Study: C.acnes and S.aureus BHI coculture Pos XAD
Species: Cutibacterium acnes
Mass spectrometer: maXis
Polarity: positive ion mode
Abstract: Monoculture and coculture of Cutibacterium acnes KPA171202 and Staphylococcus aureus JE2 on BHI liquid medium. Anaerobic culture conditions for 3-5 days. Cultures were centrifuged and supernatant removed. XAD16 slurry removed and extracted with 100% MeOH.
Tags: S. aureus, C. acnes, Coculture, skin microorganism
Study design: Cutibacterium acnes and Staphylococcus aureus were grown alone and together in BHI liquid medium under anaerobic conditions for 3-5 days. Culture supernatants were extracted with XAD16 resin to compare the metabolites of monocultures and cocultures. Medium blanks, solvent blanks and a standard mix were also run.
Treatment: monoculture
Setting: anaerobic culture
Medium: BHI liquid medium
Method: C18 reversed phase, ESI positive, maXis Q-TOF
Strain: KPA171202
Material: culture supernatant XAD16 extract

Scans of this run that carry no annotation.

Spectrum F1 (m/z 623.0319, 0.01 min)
minor [0-25%]: 289.9435 / 331.9517 / 351.9600 / 393.9696 / 413.9757 / 415.9726 / 455.9869 / 457.9824 / 475.9938 / 541.0093
major [25-100%]: 477.9896 / 540.0061 / 558.0173 / 623.0327

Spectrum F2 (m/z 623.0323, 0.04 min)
minor [0-25%]: 289.9413 / 331.9528 / 351.9600 / 393.9705 / 413.9747 / 415.9727 / 455.9866 / 457.9827 / 475.9925 / 541.0087
major [25-100%]: 477.9884 / 540.0057 / 558.0173 / 623.0330

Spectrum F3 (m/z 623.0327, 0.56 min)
minor [0-25%]: 289.9445 / 331.9525 / 351.9592 / 393.9692 / 413.9756 / 415.9719 / 455.9890 / 457.9846 / 541.0083
major [25-100%]: 475.9938 / 477.9888 / 540.0051 / 558.0164 / 623.0323

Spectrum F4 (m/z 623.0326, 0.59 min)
minor [0-25%]: 289.9422 / 331.9532 / 351.9581 / 393.9690 / 413.9760 / 415.9706 / 455.9860 / 457.9828 / 475.9936 / 541.0070
major [25-100%]: 477.9893 / 540.0057 / 558.0163 / 623.0323

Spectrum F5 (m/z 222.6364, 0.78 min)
minor [0-25%]: 95.0581 / 111.0750 / 129.1037 / 130.1062 / 156.0725 / 162.1005 / 166.0585 / 175.1025 / 183.0157 / 183.1440 / 186.1074 / 221.1103
major [25-100%]: 110.0733 / 176.1149

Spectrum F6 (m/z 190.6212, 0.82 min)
minor [0-25%]: 95.0599 / 105.9631 / 107.9595 / 111.0729 / 129.1019 / 167.9622 / 176.1184
major [25-100%]: 110.0713 / 156.0753

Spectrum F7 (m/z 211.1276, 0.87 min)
minor [0-25%]: 111.0746 / 155.1567 / 157.0885 / 162.1073
major [25-100%]: 110.0711 / 156.0772

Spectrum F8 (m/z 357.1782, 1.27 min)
minor [0-25%]: 127.0857 / 129.1003 / 143.0804 / 147.1102 / 155.0824 / 171.0739 / 188.1077 / 244.1291 / 244.1628 / 286.1500
major [25-100%]: 181.0958 / 187.1073 / 209.0919 / 355.1971

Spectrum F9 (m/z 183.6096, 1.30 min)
minor [0-25%]: 95.0644 / 97.9714 / 111.0544 / 113.9601 / 116.0686 / 130.9859 / 131.9715 / 155.0837 / 156.0781
major [25-100%]: 110.0706

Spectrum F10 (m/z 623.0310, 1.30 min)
minor [0-25%]: 289.9438 / 331.9535 / 351.9601 / 393.9694 / 413.9754 / 415.9709 / 455.9869 / 475.9919 / 478.9874 / 541.0092
major [25-100%]: 477.9886 / 540.0060 / 558.0168 / 623.0320

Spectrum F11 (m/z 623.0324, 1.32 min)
minor [0-25%]: 289.9427 / 331.9519 / 351.9595 / 393.9707 / 413.9755 / 415.9722 / 455.9869 / 457.9812 / 475.9915 / 541.0076
major [25-100%]: 477.9891 / 540.0056 / 558.0169 / 623.0322

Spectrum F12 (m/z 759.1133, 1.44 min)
minor [0-25%]: 122.0681 / 138.0890 / 140.0672 / 623.0263 / 624.0372
major [25-100%]: 121.0649 / 622.0311

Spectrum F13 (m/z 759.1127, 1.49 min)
minor [0-25%]: 121.0631 / 138.0903 / 623.0330
major [25-100%]: 622.0312

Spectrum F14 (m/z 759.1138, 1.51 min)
minor [0-25%]: 138.0902 / 623.0342
major [25-100%]: 121.0640 / 622.0274

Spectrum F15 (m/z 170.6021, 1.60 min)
minor [0-25%]: 111.0744 / 122.0729 / 124.0818
major [25-100%]: 110.0707 / 123.0786

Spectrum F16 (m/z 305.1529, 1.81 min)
minor [0-25%]: 112.0881 / 136.0750 / 173.1290 / 185.0952 / 197.1008 / 201.1236 / 202.1222 / 203.1048 / 209.1014 / 228.1183 / 232.1355 / 245.1403
major [25-100%]: 227.1132 / 244.1399

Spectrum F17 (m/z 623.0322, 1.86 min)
minor [0-25%]: 331.9525 / 351.9602 / 353.9528 / 393.9709 / 413.9770 / 415.9723 / 455.9888 / 457.9836 / 475.9934 / 541.0087
major [25-100%]: 477.9894 / 540.0060 / 558.0159 / 623.0319

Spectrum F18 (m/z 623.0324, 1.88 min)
minor [0-25%]: 289.9449 / 331.9549 / 351.9612 / 393.9700 / 413.9734 / 415.9731 / 455.9865 / 475.9917 / 541.0087 / 559.0184
major [25-100%]: 477.9898 / 540.0059 / 558.0168 / 623.0318

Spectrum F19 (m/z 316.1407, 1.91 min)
minor [0-25%]: 120.0806 / 195.1122 / 211.1450 / 222.1204 / 231.1222 / 310.1424
major [25-100%]: 129.1024 / 143.1185 / 183.1498 / 185.1641 / 199.1080 / 209.0925 / 213.1587 / 240.1344

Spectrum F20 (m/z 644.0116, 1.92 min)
minor [0-25%]: 155.0767 / 244.1259 / 373.1354 / 439.1898 / 470.1933 / 488.2130 / 544.2417
major [25-100%]: 175.1164 / 299.1338 / 390.1563 / 456.2184 / 457.2213 / 473.2444 / 487.2127

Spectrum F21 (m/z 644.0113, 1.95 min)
minor [0-25%]: 155.0850 / 244.1290 / 299.1342 / 390.1599 / 457.2134 / 470.1810 / 470.2184 / 489.2205 / 544.2350 / 642.3071
major [25-100%]: 456.2154 / 487.2101 / 488.2179 / 644.0105

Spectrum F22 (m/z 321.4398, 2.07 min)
minor [0-25%]: 129.0995 / 136.0768 / 158.0935 / 171.0785 / 183.1490 / 186.0860 / 249.1325 / 262.1281
major [25-100%]: 110.0716 / 143.1167 / 175.1196 / 231.1252 / 233.1265 / 261.1220

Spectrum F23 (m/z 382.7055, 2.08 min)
minor [0-25%]: 127.0856 / 129.1044 / 155.0798 / 156.0779 / 195.1108 / 225.0968 / 227.1091 / 228.1283 / 244.1248 / 311.1857 / 339.1796
major [25-100%]: 110.0731 / 187.1063 / 254.1639

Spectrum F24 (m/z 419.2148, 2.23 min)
minor [0-25%]: 155.0832 / 171.0759 / 173.0904 / 173.1261 / 188.1115 / 201.0862 / 214.1286 / 228.1337 / 244.1301 / 270.1090 / 357.1731
major [25-100%]: 187.1069 / 197.1030 / 384.1967

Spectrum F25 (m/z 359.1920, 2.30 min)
minor [0-25%]: 110.0704 / 129.1009 / 130.0489 / 136.0738 / 143.1180 / 171.0744 / 175.1157 / 190.0913 / 244.1276
major [25-100%]: 189.0861

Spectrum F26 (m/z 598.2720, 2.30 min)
minor [0-25%]: 516.2171
major [25-100%]: 147.0744 / 159.0761 / 187.0687 / 227.1012 / 240.1338 / 244.1286 / 262.1010 / 321.1877 / 339.2005 / 414.1953 / 430.2259 / 511.2551 / 515.2231

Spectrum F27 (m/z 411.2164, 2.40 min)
minor [0-25%]: 127.0869 / 129.1058 / 155.0817 / 188.1110 / 219.1329 / 228.1282 / 244.1304 / 245.1314 / 268.1291 / 283.1836 / 311.1829 / 340.2101 / 368.2014
major [25-100%]: 187.1072

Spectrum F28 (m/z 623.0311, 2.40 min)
minor [0-25%]: 289.9465 / 331.9525 / 351.9601 / 393.9691 / 413.9740 / 415.9716 / 455.9867 / 475.9916 / 541.0106 / 559.0178
major [25-100%]: 477.9884 / 540.0043 / 558.0167 / 623.0316

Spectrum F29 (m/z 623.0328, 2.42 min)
minor [0-25%]: 331.9519 / 351.9584 / 373.9632 / 393.9689 / 413.9743 / 415.9739 / 455.9880 / 475.9905 / 478.9825 / 541.0075
major [25-100%]: 477.9878 / 540.0057 / 558.0157 / 623.0318

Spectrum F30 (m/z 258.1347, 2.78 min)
minor [0-25%]: 112.0822 / 130.0834 / 158.0616 / 175.0846 / 175.1163 / 186.1229 / 195.0747 / 197.0975 / 197.1226 / 244.1666
major [25-100%]: 110.0709 / 120.0788 / 129.1003 / 147.1101
